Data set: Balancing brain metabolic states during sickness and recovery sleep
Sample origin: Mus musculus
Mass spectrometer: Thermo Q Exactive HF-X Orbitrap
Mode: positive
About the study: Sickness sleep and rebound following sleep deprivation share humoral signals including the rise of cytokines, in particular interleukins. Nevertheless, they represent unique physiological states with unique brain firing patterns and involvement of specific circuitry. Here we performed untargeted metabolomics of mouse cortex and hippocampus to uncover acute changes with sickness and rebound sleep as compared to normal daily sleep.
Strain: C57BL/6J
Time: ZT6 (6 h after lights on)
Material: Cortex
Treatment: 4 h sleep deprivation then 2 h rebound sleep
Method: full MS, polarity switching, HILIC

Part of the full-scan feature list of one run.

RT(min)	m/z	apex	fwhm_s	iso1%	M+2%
7.69	163.109	2.4e6	10	-	-
7.69	103.039	1.8e6	10	-	-
7.69	134.081	1.2e6	30	-	-
7.69	275.134	9.8e5	11	-	-
7.69	315.158	7.7e5	47	-	-
7.69	182.101	5.3e5	7	-	-
7.69	350.121	4.9e5	13	-	-
7.69	225.087	3.1e5	8	-	-
7.71	144.065	6.0e6	6	-	-
7.71	119.049	3.0e6	7	9	-
7.71	147.044	2.8e6	10	9	-
7.71	98.984	2.6e6	11	-	-
7.71	428.131	2.1e6	7	-	-
7.71	269.039	1.6e6	10	11	-
7.71	438.158	1.4e6	8	-	-
7.71	118.065	9.6e5	11	-	-
7.71	212.121	8.7e5	12	22	-
7.71	430.138	8.4e5	8	-	-
7.71	173.021	8.0e5	11	-	-
7.71	121.065	6.2e5	12	-	-
7.71	162.714	5.8e5	9	-	-
7.71	161.514	5.7e5	4	-	-
7.71	325.035	4.3e5	9	-	-
7.71	192.129	3.6e5	12	-	-
7.71	285.013	3.2e5	8	-	-
7.71	234.108	3.0e5	16	-	-
7.71	363.154	3.0e5	9	-	-
7.72	121.056	1.4e6	11	-	-
7.72	101.069	1.2e6	8	-	-
7.72	162.125	9.2e5	8	-	-
7.72	115.086	7.6e5	10	-	-
7.72	219.134	5.4e5	11	-	-
7.72	365.161	4.0e5	7	-	-
7.72	383.209	3.5e5	6	-	-
7.72	260.058	3.1e5	9	-	-
7.72	185.154	2.9e5	53	-	-
7.74	130.067	4.4e6	4	-	-
7.74	191.105	3.9e6	11	-	-
7.74	125.051	3.0e6	11	-	-
7.74	91.054	2.8e6	14	8	24
7.74	127.076	2.0e6	10	-	-
7.74	95.049	1.3e6	11	-	-
7.74	98.078	1.2e6	11	-	-
7.74	162.119	1.1e6	12	-	-
7.74	149.051	1.1e6	10	-	-
7.74	84.044	9.4e5	11	-	-
7.74	213.095	9.2e5	26	-	-
7.74	140.011	7.3e5	10	-	-
7.74	124.047	5.8e5	8	-	-
7.74	373.182	5.6e5	8	-	-
7.74	403.196	4.6e5	11	-	-
7.74	137.060	3.6e5	11	-	-
7.74	375.188	3.4e5	8	-	-
7.74	98.060	3.0e5	8	-	-
7.74	148.122	2.9e5	8	-	-
7.74	120.072	2.9e5	10	-	-
7.76	156.074	2.1e6	9	-	-
7.76	173.081	1.0e6	220	-	-
7.76	393.168	8.3e5	11	-	-
7.76	97.056	4.9e5	11	-	-
7.76	183.078	4.6e5	11	-	-
7.76	395.175	3.4e5	11	-	-
7.76	109.065	3.1e5	19	-	-
7.78	429.088	5.6e5	148	-	-
7.78	182.077	5.2e5	9	-	-
7.80	276.144	4.0e6	10	15	-
7.80	172.169	1.7e6	24	-	-
7.80	134.117	1.0e6	15	-	-
7.80	212.119	1.0e6	19	-	-
7.80	212.068	8.7e5	9	-	-
7.80	446.119	4.7e5	193	-	-
7.82	204.123	9.3e5	7	-	-
7.82	344.091	6.6e5	11	-	-
7.82	268.104	6.3e5	5	-	-
7.82	279.118	6.2e5	19	-	-
7.82	87.044	4.8e5	11	-	-
7.82	112.087	4.0e5	14	-	-
7.82	137.081	3.5e5	9	-	-
7.84	166.053	2.9e6	10	-	-
7.84	199.169	9.3e5	212	11	-
7.84	139.112	5.2e5	56	-	-
7.86	172.067	4.2e6	9	-	-
7.86	156.074	7.8e5	6	-	-
7.86	250.051	7.1e5	43	-	-
7.86	144.102	7.1e5	10	-	-
7.86	141.091	3.6e5	17	-	-
7.88	234.077	2.6e6	79	8	7
7.88	130.159	2.3e6	8	-	-
7.88	262.128	5.9e5	10	-	-
7.91	176.971	2.2e6	28	-	-
7.91	148.097	9.9e5	26	-	-
7.91	291.155	3.3e5	10	-	-
7.93	217.154	1.3e6	10	-	-
7.95	124.087	4.5e6	57	-	-
7.95	111.044	5.1e5	29	-	-
7.95	398.130	3.3e5	9	-	-
7.95	304.086	3.1e5	10	-	-
7.97	205.068	5.4e6	9	5	-
7.97	183.086	3.7e6	10	4	-
7.97	246.145	9.9e5	9	-	-
7.97	200.113	9.5e5	10	-	-
7.97	378.150	5.1e5	10	-	-
7.97	165.076	4.8e5	11	-	-
7.97	286.149	3.0e5	7	-	-
7.99	282.119	6.1e6	11	10	-
7.99	125.071	2.4e6	10	-	-
7.99	150.077	6.6e5	12	-	-
7.99	147.065	4.6e5	11	-	-
8.01	130.159	5.1e6	10	8	-
8.01	128.107	4.7e6	16	-	-
8.01	135.101	2.9e6	8	-	-
8.01	248.113	1.5e6	10	11	-
8.01	90.091	8.6e5	16	-	-
8.01	129.055	7.3e5	11	-	-
8.01	70.065	4.5e5	10	-	-
8.01	219.098	3.5e5	16	-	-
8.03	358.170	4.9e5	8	-	-
8.03	277.089	3.5e5	9	-	-
8.04	272.134	5.5e5	8	-	-
8.06	220.191	1.5e6	15	-	-
8.06	350.101	1.0e6	10	-	-
8.06	180.087	8.3e5	31	-	-
8.06	332.075	4.1e5	10	-	-
8.06	212.104	3.8e5	30	-	-
8.08	413.176	3.2e6	11	23	-
8.08	348.069	1.7e6	11	13	7
8.08	122.084	1.4e6	6	-	-
8.08	256.081	1.1e6	10	-	-
8.08	204.123	6.0e5	7	-	-
8.08	73.076	4.5e5	8	-	-
8.08	98.071	4.5e5	7	-	-
8.08	124.100	3.1e5	6	-	-
8.10	322.106	2.8e6	10	10	4
8.10	198.097	2.5e6	6	-	-
8.10	543.182	7.8e5	14	-	-
8.10	197.044	7.6e5	9	-	-
8.10	151.039	5.0e5	9	-	-
8.10	112.076	5.0e5	15	-	-
8.10	395.165	4.5e5	10	-	-
8.10	250.092	4.4e5	11	-	-
8.10	351.113	3.8e5	19	-	-
8.10	232.081	3.7e5	10	-	-
8.10	77.527	3.4e5	10	-	-
8.10	167.034	3.0e5	12	-	-
8.10	619.218	2.9e5	8	-	-
8.12	210.061	2.2e6	17	-	-
8.12	121.028	1.4e6	12	7	-
8.12	641.201	1.2e6	10	26	-
8.12	214.071	5.8e5	12	-	-
8.12	196.060	4.5e5	10	-	-
8.12	212.111	3.4e5	16	-	-
8.12	414.086	3.1e5	10	-	-
8.14	314.084	1.1e6	11	-	-
8.14	115.075	6.5e5	45	-	-
8.16	132.065	5.9e5	9	-	-
8.16	261.119	4.0e5	8	-	-
8.16	176.128	4.0e5	10	-	-
8.18	209.077	3.3e5	21	-	-
8.19	176.092	1.7e6	10	-	-
8.19	146.980	6.6e5	80	-	-
8.21	210.061	2.7e6	11	-	-
8.21	177.055	1.1e6	227	-	-
8.21	203.053	9.0e5	14	-	-
8.21	146.045	2.9e5	30	-	-
8.23	385.128	3.7e6	8	15	-
8.23	174.040	1.7e6	18	-	-
8.23	362.101	3.3e5	10	-	-
8.25	308.091	2.3e6	22	-	-
8.25	144.982	1.7e6	80	-	-
8.25	212.101	1.2e6	29	-	-
8.25	118.123	1.2e6	4	-	-
8.25	148.060	5.9e5	37	-	-
8.25	384.149	5.1e5	11	-	-
8.25	90.055	4.5e5	10	-	-
8.25	204.087	3.7e5	18	-	-
8.27	116.071	5.7e6	4	-	-
8.27	132.102	4.5e6	8	6	-
8.27	263.073	3.1e6	10	10	-
8.27	122.084	2.5e6	4	-	-
8.27	125.071	2.3e6	19	-	-
8.27	204.123	1.9e6	4	-	-
8.27	146.117	1.8e6	4	-	-
8.27	74.060	1.7e6	4	-	-
8.27	160.133	1.0e6	6	-	-
8.27	98.071	8.9e5	6	-	-
8.27	101.071	8.2e5	15	-	-
8.27	268.104	8.2e5	6	-	-
8.27	112.087	7.1e5	6	-	-
8.27	161.092	7.0e5	12	-	-
8.27	364.117	6.6e5	19	-	-
8.27	184.088	5.1e5	6	-	-
8.27	156.991	4.6e5	11	-	-
8.27	102.065	3.7e5	12	-	-
8.27	97.076	3.7e5	6	-	-
8.27	137.046	3.5e5	8	-	-
8.27	225.071	3.4e5	25	-	-
8.27	231.097	3.2e5	13	-	-
8.27	139.119	3.1e5	8	-	-
8.27	89.071	3.0e5	43	-	-
8.27	72.081	2.9e5	3	-	-
